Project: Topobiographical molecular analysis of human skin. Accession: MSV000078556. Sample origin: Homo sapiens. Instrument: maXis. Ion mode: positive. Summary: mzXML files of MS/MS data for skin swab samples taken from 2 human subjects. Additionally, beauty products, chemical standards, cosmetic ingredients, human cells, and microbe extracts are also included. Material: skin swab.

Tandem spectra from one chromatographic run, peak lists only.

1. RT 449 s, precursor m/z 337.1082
minor [below 8%]: [149.026 / 191.110 / 221.085 / 223.094 / 278.184 / 319.264 / 325.210]
moderate [8-33%]: [319.198]
major [above 33% of base peak]: [337.103]

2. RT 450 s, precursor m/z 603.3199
minor [below 8%]: [107.006 / 142.937 / 193.048 / 195.057 / 237.067 / 239.087 / 243.122 / 283.116 / 314.875 / 334.163 / 337.212 / 347.249 / 391.278 / 427.211 / 477.334 / 479.393 / 483.361 / 499.361 / 506.352 / 525.449]
moderate [8-33%]: [524.450]
major [above 33% of base peak]: [603.313]

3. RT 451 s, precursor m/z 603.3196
minor [below 8%]: [142.939 / 144.944 / 149.017 / 161.986 / 195.057 / 239.085 / 240.095 / 243.122 / 244.122 / 265.097 / 283.114 / 346.245 / 347.246 / 391.276 / 479.390 / 483.366 / 499.363 / 523.356 / 523.422 / 525.455]
moderate [8-33%]: [524.449]
major [above 33% of base peak]: [603.314]

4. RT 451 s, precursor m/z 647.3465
minor [below 8%]: [107.004 / 133.024 / 142.938 / 151.026 / 153.005 / 239.088 / 257.012 / 283.103 / 287.142 / 337.102 / 351.287 / 374.986 / 402.284 / 483.561 / 524.439 / 543.392 / 559.289 / 568.378 / 568.476]
moderate [8-33%]: [265.101 / 527.391]
major [above 33% of base peak]: [647.340]

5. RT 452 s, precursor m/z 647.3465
minor [below 8%]: [142.937 / 195.058 / 222.087 / 239.084 / 243.118 / 265.097 / 266.102 / 283.112 / 287.144 / 337.107 / 391.270 / 436.305 / 449.753 / 454.034 / 479.332 / 523.423 / 528.389 / 567.394 / 568.479 / 569.486]
moderate [8-33%]: [527.388]
major [above 33% of base peak]: [647.340]

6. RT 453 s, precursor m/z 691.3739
minor [below 8%]: [133.084 / 142.938 / 149.132 / 166.084 / 193.094 / 219.175 / 235.205 / 237.077 / 239.088 / 283.113 / 391.282 / 392.281 / 523.352 / 527.391 / 590.432 / 611.408 / 612.479 / 671.441 / 689.484]
moderate [8-33%]: [571.416 / 572.419]
major [above 33% of base peak]: [691.367]

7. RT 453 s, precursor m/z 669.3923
minor [below 8%]: [133.085 / 245.196 / 293.204 / 353.860 / 365.142 / 400.170 / 492.879 / 547.390 / 569.474 / 584.461 / 585.477 / 586.467 / 596.922 / 653.492 / 654.485 / 666.443]
moderate [8-33%]: [283.260 / 545.404 / 546.401 / 590.431 / 591.437]
major [above 33% of base peak]: [589.428]

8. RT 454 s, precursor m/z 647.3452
minor [below 8%]: [117.089 / 141.108 / 142.058 / 151.033 / 177.112 / 193.049 / 210.110 / 243.121 / 265.098 / 320.185 / 543.383 / 544.389 / 567.381 / 568.465 / 569.473 / 600.892]
moderate [8-33%]: [142.934 / 337.102 / 527.393 / 528.397 / 567.444]
major [above 33% of base peak]: [647.339]

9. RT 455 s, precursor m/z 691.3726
minor [below 8%]: [102.071 / 124.986 / 142.941 / 151.033 / 177.107 / 200.130 / 239.090 / 309.127 / 329.310 / 340.215 / 364.314 / 391.280 / 396.230 / 461.324 / 572.409 / 590.431 / 591.419 / 611.473 / 680.984 / 689.484]
moderate [8-33%]: [571.417]
major [above 33% of base peak]: [691.365]

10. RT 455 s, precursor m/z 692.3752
moderate [8-33%]: [107.000 / 142.938 / 177.109 / 199.091 / 221.139 / 239.084 / 252.165 / 273.176 / 285.273 / 393.303 / 483.373 / 484.374 / 527.382 / 572.419 / 573.409 / 611.474 / 612.475 / 681.929 / 689.486 / 689.551]
major [above 33% of base peak]: [571.416 / 692.368]

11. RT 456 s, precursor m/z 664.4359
minor [below 8%]: [329.299 / 547.352 / 548.748 / 579.132 / 587.480]
moderate [8-33%]: [135.116 / 252.165 / 296.899 / 319.211 / 339.710 / 458.749 / 567.449 / 568.443 / 585.477 / 586.473 / 589.425 / 627.268 / 661.487 / 662.368 / 662.484]
major [above 33% of base peak]: [584.470]

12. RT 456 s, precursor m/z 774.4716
minor [below 8%]: [117.091 / 142.941 / 209.157 / 251.077 / 254.117 / 413.314 / 423.210 / 548.417 / 549.759 / 672.522 / 673.539 / 674.523 / 732.133 / 732.461 / 743.505 / 764.419 / 772.466]
moderate [8-33%]: [659.465 / 679.490 / 680.488]
major [above 33% of base peak]: [677.478 / 678.481]

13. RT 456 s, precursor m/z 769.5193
minor [below 8%]: [260.084 / 367.133 / 655.477]
moderate [8-33%]: [173.152 / 205.101 / 206.037 / 213.071 / 618.535 / 625.467 / 656.487 / 669.381 / 674.522 / 678.486 / 731.165]
major [above 33% of base peak]: [672.527 / 673.522 / 677.477]

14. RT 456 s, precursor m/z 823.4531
moderate [8-33%]: [137.130 / 173.154 / 177.104 / 255.234 / 325.203 / 337.109 / 365.130 / 367.143 / 499.864 / 550.589 / 551.056 / 719.498 / 726.538 / 735.396 / 781.166]
major [above 33% of base peak]: [703.486 / 704.494 / 705.494 / 721.509 / 722.505 / 723.508 / 744.552]

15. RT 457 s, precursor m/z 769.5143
minor [below 8%]: [677.594]
moderate [8-33%]: [125.130 / 141.112 / 175.106 / 245.056 / 286.842 / 289.224 / 441.219 / 456.197 / 464.276 / 478.377 / 495.269 / 597.305 / 609.760 / 672.332 / 674.517 / 675.548 / 678.490 / 753.465]
major [above 33% of base peak]: [672.523 / 673.526 / 677.479]

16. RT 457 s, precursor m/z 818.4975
minor [below 8%]: [133.100 / 145.016 / 173.151 / 177.119 / 266.978 / 313.194 / 321.214 / 393.228 / 504.189 / 553.266 / 694.451 / 716.564 / 717.559 / 722.278 / 724.503 / 725.525 / 735.407 / 743.549 / 774.949]
moderate [8-33%]: [723.515]
major [above 33% of base peak]: [721.506 / 722.507]

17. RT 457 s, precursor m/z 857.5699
moderate [8-33%]: [125.137 / 181.121 / 184.887 / 255.237 / 285.285 / 309.271 / 365.136 / 441.218 / 442.226 / 485.246 / 757.522 / 758.525 / 762.569 / 763.584 / 765.178 / 766.530 / 841.541 / 853.648 / 855.644]
major [above 33% of base peak]: [760.575 / 761.579 / 765.525]

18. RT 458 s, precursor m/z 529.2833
minor [below 8%]: [127.147 / 141.109 / 143.017 / 185.049 / 191.176 / 214.254 / 220.140 / 264.199 / 297.276 / 406.392 / 407.301 / 442.219 / 463.268 / 488.240 / 513.360]
moderate [8-33%]: [142.939 / 441.220 / 453.328 / 485.251 / 486.254 / 487.255]
major [above 33% of base peak]: [529.278]

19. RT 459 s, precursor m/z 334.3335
moderate [8-33%]: [105.038 / 107.072 / 129.055 / 150.062 / 168.873 / 250.948 / 257.253 / 295.193 / 313.201 / 317.301]
major [above 33% of base peak]: [149.059]

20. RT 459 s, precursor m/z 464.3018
minor [below 8%]: [339.388 / 417.154]
moderate [8-33%]: [149.025 / 153.101 / 162.138 / 183.123 / 239.146 / 246.187 / 272.185 / 295.716 / 335.367 / 340.285 / 356.062 / 383.236 / 416.335 / 419.243 / 421.239 / 421.352 / 439.243]
major [above 33% of base peak]: [339.288 / 383.312 / 384.319]

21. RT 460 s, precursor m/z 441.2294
minor [below 8%]: [121.102 / 127.028 / 127.113 / 133.102 / 141.112 / 142.938 / 149.132 / 151.097 / 164.152 / 173.123 / 180.958 / 203.148 / 215.175 / 219.177 / 237.113 / 304.189 / 309.241 / 331.273 / 405.349 / 423.349 / 439.318]
major [above 33% of base peak]: [441.226]

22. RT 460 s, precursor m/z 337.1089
minor [below 8%]: [107.050 / 141.166 / 219.118 / 255.183 / 298.732 / 313.213 / 331.209 / 335.138 / 335.189]
major [above 33% of base peak]: [337.104]

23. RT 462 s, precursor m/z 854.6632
minor [below 8%]: [117.091 / 138.086 / 142.936 / 171.159 / 173.112 / 187.075 / 199.082 / 215.160 / 368.997 / 441.230 / 485.237 / 503.355 / 850.239 / 850.830]
moderate [8-33%]: [143.103]
major [above 33% of base peak]: [851.607 / 852.610]

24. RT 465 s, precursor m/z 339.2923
minor [below 8%]: [110.970 / 163.076 / 322.302 / 323.226]
major [above 33% of base peak]: [337.102]

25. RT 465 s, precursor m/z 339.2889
minor [below 8%]: [110.974 / 150.971 / 163.071 / 170.024 / 170.990 / 200.026 / 241.076 / 299.319 / 318.206 / 321.214 / 325.310 / 326.915 / 335.144 / 337.188]
major [above 33% of base peak]: [337.102 / 339.285]

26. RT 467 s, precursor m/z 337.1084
minor [below 8%]: [107.066 / 115.077 / 128.980 / 181.041 / 187.001 / 230.064 / 287.267 / 321.219 / 335.112]
moderate [8-33%]: [335.221]
major [above 33% of base peak]: [337.104]

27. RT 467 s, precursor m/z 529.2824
minor [below 8%]: [122.058 / 145.124 / 232.134 / 239.196 / 283.180 / 295.144 / 303.198 / 344.195 / 353.732 / 362.275 / 363.263 / 406.367 / 425.327 / 431.144 / 450.406 / 451.413 / 465.315 / 479.351 / 484.405 / 512.126]
moderate [8-33%]: [142.937]
major [above 33% of base peak]: [529.276]

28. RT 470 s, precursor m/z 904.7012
minor [below 8%]: [115.113 / 117.089 / 175.135 / 190.155 / 231.197 / 232.192 / 347.278 / 349.248 / 407.305 / 463.269 / 464.270 / 465.262 / 485.247 / 655.102 / 838.593 / 887.659 / 888.664 / 901.659]
moderate [8-33%]: [173.153 / 383.310 / 837.575]
major [above 33% of base peak]: [904.692]

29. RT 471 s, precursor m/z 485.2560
minor [below 8%]: [101.945 / 141.113 / 142.935 / 150.041 / 152.114 / 195.121 / 202.887 / 227.132 / 241.162 / 261.266 / 318.803 / 361.336 / 362.279 / 372.204 / 406.385 / 407.396 / 443.267 / 465.268 / 466.807 / 474.138 / 483.375]
major [above 33% of base peak]: [485.251]

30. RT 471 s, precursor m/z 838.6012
moderate [8-33%]: [90.065 / 127.079 / 173.147 / 251.178 / 269.717 / 291.223 / 340.051 / 349.300 / 378.351 / 386.297 / 395.301 / 422.376 / 463.274 / 465.382 / 479.230 / 480.238 / 480.371 / 529.289 / 611.397 / 835.617]
major [above 33% of base peak]: [485.256 / 834.645]

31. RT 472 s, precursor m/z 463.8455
minor [below 8%]: [115.112 / 173.155 / 214.152 / 231.198 / 239.139 / 243.175 / 272.194 / 272.704 / 298.736 / 301.218 / 364.232 / 385.318 / 452.853 / 453.346 / 455.827]
moderate [8-33%]: [384.313 / 455.329]
major [above 33% of base peak]: [383.312]

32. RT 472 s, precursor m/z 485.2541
minor [below 8%]: [129.071 / 141.111 / 141.935 / 142.939 / 175.138 / 177.106 / 195.119 / 199.127 / 204.878 / 223.207 / 249.119 / 331.226 / 339.292 / 383.319 / 438.179 / 455.336 / 466.155 / 476.835 / 482.367 / 483.256]
moderate [8-33%]: [133.085]
major [above 33% of base peak]: [485.250]

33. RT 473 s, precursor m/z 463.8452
minor [below 8%]: [116.112 / 185.133 / 233.172 / 244.173 / 289.240 / 453.855 / 456.329 / 456.823 / 461.867]
moderate [8-33%]: [115.112 / 173.153 / 214.154 / 243.177 / 269.724 / 272.194 / 298.741 / 384.314 / 452.851 / 453.346 / 455.327 / 455.829]
major [above 33% of base peak]: [383.312]

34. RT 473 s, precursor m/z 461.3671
minor [below 8%]: [175.134 / 206.132 / 362.330 / 454.346 / 456.327]
moderate [8-33%]: [173.156 / 174.155 / 185.133 / 231.195 / 269.720 / 272.199 / 301.214 / 361.328 / 378.353 / 379.360 / 384.318 / 452.848 / 453.349 / 453.852 / 455.326 / 455.828]
major [above 33% of base peak]: [383.310]

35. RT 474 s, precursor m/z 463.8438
minor [below 8%]: [301.718 / 329.267 / 371.244]
moderate [8-33%]: [115.111 / 173.153 / 174.152 / 214.153 / 231.195 / 233.174 / 269.720 / 289.231 / 298.739 / 301.220 / 384.312 / 452.848 / 453.354 / 453.862 / 454.313 / 455.828 / 456.839]
major [above 33% of base peak]: [383.312 / 455.326]

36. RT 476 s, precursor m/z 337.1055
minor [below 8%]: [233.092 / 269.936 / 296.296 / 335.177]
major [above 33% of base peak]: [337.102]

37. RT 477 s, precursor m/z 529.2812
minor [below 8%]: [135.001 / 142.936 / 145.126 / 175.130 / 195.055 / 210.115 / 239.147 / 240.141 / 269.169 / 285.161 / 312.290 / 361.277 / 382.306 / 405.357 / 425.319 / 449.389 / 451.091 / 451.416 / 484.213 / 488.343]
moderate [8-33%]: [450.412]
major [above 33% of base peak]: [529.277]

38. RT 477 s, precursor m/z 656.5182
minor [below 8%]: [117.054 / 117.090 / 134.084 / 265.161 / 401.374]
moderate [8-33%]: [133.087 / 157.100 / 177.108 / 283.177 / 283.260 / 309.198 / 313.311 / 314.304 / 358.338 / 365.243 / 415.255 / 503.248 / 529.371 / 531.372 / 642.510]
major [above 33% of base peak]: [639.504 / 640.509]

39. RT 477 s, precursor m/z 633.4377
minor [below 8%]: [178.137 / 349.255 / 467.241 / 481.945 / 537.439 / 552.448 / 555.443 / 630.534 / 631.423]
moderate [8-33%]: [94.067 / 141.121 / 397.236 / 529.286 / 554.465 / 573.302 / 611.421 / 631.475]
major [above 33% of base peak]: [633.432]

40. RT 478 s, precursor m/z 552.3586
minor [below 8%]: [111.117 / 146.911 / 225.253 / 226.260 / 265.161 / 269.291 / 299.339 / 508.306 / 533.666]
moderate [8-33%]: [133.085 / 141.166 / 177.112 / 209.945 / 221.144 / 313.308 / 314.311 / 327.201 / 428.337 / 463.403 / 471.358 / 507.295]
major [above 33% of base peak]: [427.337]

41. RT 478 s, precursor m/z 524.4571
minor [below 8%]: [133.084 / 195.127 / 206.143 / 221.139 / 239.146 / 270.286 / 284.173 / 303.219 / 357.338 / 406.254 / 444.310 / 463.398 / 464.404]
moderate [8-33%]: [177.111 / 313.305 / 419.373 / 443.314 / 509.431]
major [above 33% of base peak]: [283.174 / 507.422 / 508.428 / 524.450]

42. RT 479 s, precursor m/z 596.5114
minor [below 8%]: [152.111 / 176.995 / 281.136 / 296.194 / 309.199 / 328.193 / 472.359 / 565.387]
moderate [8-33%]: [133.104 / 146.962 / 157.015 / 183.214 / 221.144 / 229.145 / 262.804 / 313.311 / 515.389 / 516.384 / 529.274 / 530.302 / 551.445]
major [above 33% of base peak]: [596.510]

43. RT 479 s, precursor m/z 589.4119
minor [below 8%]: [241.224 / 265.176 / 284.192 / 297.283 / 344.320 / 507.297 / 511.429 / 512.437 / 529.276 / 547.287 / 587.241 / 587.410]
moderate [8-33%]: [183.064 / 227.154 / 493.419 / 510.428 / 587.447]
major [above 33% of base peak]: [589.404]

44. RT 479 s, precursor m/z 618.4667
moderate [8-33%]: [108.089 / 113.098 / 116.077 / 117.086 / 133.079 / 136.119 / 141.119 / 144.930 / 173.147 / 214.111 / 269.724 / 309.154 / 311.206 / 327.189 / 485.237 / 539.476 / 542.395 / 591.358 / 602.418 / 615.404 / 616.428]
major [above 33% of base peak]: [618.459]

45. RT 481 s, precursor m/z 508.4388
minor [below 8%]: [113.130 / 183.215 / 195.120 / 209.802 / 210.110 / 225.255 / 283.234 / 285.187 / 311.302 / 377.192 / 381.207 / 427.394 / 464.400 / 465.370]
moderate [8-33%]: [133.084 / 177.112 / 239.155 / 283.174 / 314.308 / 463.393]
major [above 33% of base peak]: [427.337 / 428.339]

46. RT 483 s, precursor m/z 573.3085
minor [below 8%]: [109.062 / 195.061 / 261.096 / 265.111 / 267.160 / 280.197 / 301.038 / 317.239 / 351.284 / 363.741 / 365.146 / 387.208 / 423.349 / 454.340 / 469.348 / 512.280]
moderate [8-33%]: [103.058 / 142.934 / 283.257 / 494.431 / 495.444]
major [above 33% of base peak]: [573.303]

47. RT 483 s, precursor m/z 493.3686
moderate [8-33%]: [115.113 / 174.156 / 175.131 / 215.147 / 231.196 / 269.724 / 272.196 / 272.700 / 399.338 / 457.371 / 481.221 / 484.849 / 485.350 / 485.844]
major [above 33% of base peak]: [173.153 / 214.156 / 243.175 / 481.874 / 482.370 / 482.869 / 484.346 / 493.362]

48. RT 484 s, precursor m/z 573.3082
minor [below 8%]: [127.035 / 133.081 / 162.972 / 181.151 / 217.095 / 233.077 / 239.080 / 284.158 / 299.268 / 336.763 / 365.119 / 405.292 / 425.319 / 469.347 / 494.337 / 571.276]
moderate [8-33%]: [142.935 / 449.380 / 453.358 / 494.439 / 495.444]
major [above 33% of base peak]: [573.304]

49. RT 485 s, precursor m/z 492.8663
minor [below 8%]: [174.153 / 185.135 / 289.233 / 299.242]
moderate [8-33%]: [115.111 / 117.090 / 214.152 / 231.193 / 243.175 / 269.717 / 272.196 / 298.738 / 482.872 / 484.848 / 485.350 / 490.385 / 490.887]
major [above 33% of base peak]: [173.152 / 481.870 / 482.369 / 484.348 / 492.861]

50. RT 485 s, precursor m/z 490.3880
minor [below 8%]: [232.202 / 298.736 / 463.365 / 473.355]
moderate [8-33%]: [115.111 / 117.089 / 214.154 / 231.195 / 233.172 / 243.174 / 269.719 / 270.222 / 272.195 / 289.233 / 301.216 / 482.869]
major [above 33% of base peak]: [173.153 / 481.868 / 482.374 / 484.349 / 484.848 / 490.384]

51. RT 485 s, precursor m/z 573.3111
minor [below 8%]: [142.937 / 155.179 / 185.888 / 189.087 / 239.087 / 257.076 / 259.181 / 283.168 / 328.740 / 337.120 / 353.299 / 361.274 / 449.337 / 488.365 / 491.220 / 549.503]
moderate [8-33%]: [151.029 / 221.138 / 493.412 / 494.435 / 495.446]
major [above 33% of base peak]: [573.306]

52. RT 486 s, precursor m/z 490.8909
moderate [8-33%]: [115.111 / 117.091 / 175.131 / 185.132 / 214.154 / 233.174 / 243.174 / 269.716 / 272.195 / 289.237 / 298.742 / 301.214 / 369.257 / 482.877 / 484.849 / 485.350 / 490.890]
major [above 33% of base peak]: [173.154 / 231.195 / 481.868 / 482.374 / 484.349]

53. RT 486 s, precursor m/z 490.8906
minor [below 8%]: [117.089 / 269.716 / 272.700 / 289.236]
moderate [8-33%]: [115.110 / 175.134 / 214.152 / 231.195 / 243.174 / 272.201 / 291.210 / 301.215 / 385.807 / 405.315 / 482.870 / 483.371 / 485.347]
major [above 33% of base peak]: [173.152 / 481.869 / 482.376 / 484.348 / 484.848]

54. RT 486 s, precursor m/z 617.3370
minor [below 8%]: [105.031 / 141.109 / 144.935 / 249.223 / 285.148 / 354.859 / 362.271 / 444.783 / 514.368 / 597.442 / 603.092]
moderate [8-33%]: [175.133 / 265.023 / 386.793 / 405.309 / 429.272 / 494.434 / 497.379 / 537.362 / 539.466]
major [above 33% of base peak]: [538.467 / 617.331]

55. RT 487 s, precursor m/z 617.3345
minor [below 8%]: [107.004 / 215.087 / 239.090 / 272.202 / 283.114 / 317.250 / 330.231 / 343.178 / 365.129 / 459.290 / 494.443 / 497.077 / 498.391 / 537.374 / 537.438 / 538.521 / 539.471]
moderate [8-33%]: [142.937 / 497.384 / 513.381 / 538.465]
major [above 33% of base peak]: [617.329]

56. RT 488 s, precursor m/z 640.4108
minor [below 8%]: [161.120 / 214.155 / 221.138 / 235.131 / 249.153 / 289.248 / 298.756 / 405.181 / 406.318 / 415.815 / 417.260 / 465.760 / 482.355]
moderate [8-33%]: [117.093 / 165.101 / 225.814 / 316.238 / 560.417 / 596.437]
major [above 33% of base peak]: [515.388 / 516.393 / 559.419]

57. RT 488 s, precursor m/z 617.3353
minor [below 8%]: [90.975 / 107.004 / 152.038 / 195.058 / 239.085 / 243.122 / 254.146 / 327.146 / 365.134 / 449.326 / 493.347 / 493.407 / 497.381 / 513.374 / 514.380 / 537.373 / 537.434 / 539.467 / 540.485 / 609.800]
moderate [8-33%]: [538.465]
major [above 33% of base peak]: [617.329]

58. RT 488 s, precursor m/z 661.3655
minor [below 8%]: [165.925 / 195.136 / 239.095 / 243.119 / 252.924 / 281.177 / 319.194 / 369.360 / 425.254 / 439.149 / 493.371 / 494.328 / 557.393 / 581.403 / 581.472 / 616.446 / 619.402]
moderate [8-33%]: [142.939 / 538.467 / 541.404 / 542.406]
major [above 33% of base peak]: [661.356]

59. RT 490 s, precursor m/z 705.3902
minor [below 8%]: [105.035 / 141.164 / 163.077 / 210.121 / 230.158 / 239.087 / 252.162 / 295.083 / 327.071 / 447.257 / 472.309 / 589.355 / 617.323 / 695.001 / 703.559]
moderate [8-33%]: [365.133 / 366.140 / 585.431 / 586.448 / 618.345 / 703.504]
major [above 33% of base peak]: [705.384]

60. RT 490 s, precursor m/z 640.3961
minor [below 8%]: [137.109 / 173.152 / 239.194 / 243.177 / 269.720 / 279.220 / 347.272 / 370.228 / 418.931 / 501.221 / 504.369 / 515.470 / 516.400 / 556.494 / 577.871 / 585.428 / 585.903 / 607.329]
moderate [8-33%]: [515.390 / 561.424]
major [above 33% of base peak]: [559.418 / 560.420]

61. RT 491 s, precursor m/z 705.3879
minor [below 8%]: [142.934 / 239.085 / 265.099 / 283.104 / 366.140 / 380.997 / 405.286 / 449.324 / 569.846 / 582.498 / 586.439 / 601.430 / 605.449 / 606.449 / 635.648 / 688.488 / 692.443 / 702.645 / 703.510]
moderate [8-33%]: [365.136 / 585.437]
major [above 33% of base peak]: [705.383]

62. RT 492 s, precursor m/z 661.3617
minor [below 8%]: [195.057 / 239.083 / 240.092 / 241.099 / 243.121 / 265.100 / 329.246 / 362.279 / 371.233 / 493.340 / 497.370 / 542.408 / 557.409 / 558.405 / 581.396 / 581.464 / 582.490 / 583.499 / 653.414 / 659.470]
moderate [8-33%]: [541.406]
major [above 33% of base peak]: [661.357]

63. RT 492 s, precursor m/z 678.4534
minor [below 8%]: [117.093 / 179.131 / 188.099 / 211.241 / 225.112 / 293.201 / 387.355 / 405.750 / 407.297 / 547.339 / 674.479]
moderate [8-33%]: [175.133 / 365.135 / 366.136 / 581.459 / 582.474 / 583.505 / 600.489 / 603.444]
major [above 33% of base peak]: [337.101 / 598.488 / 599.490]
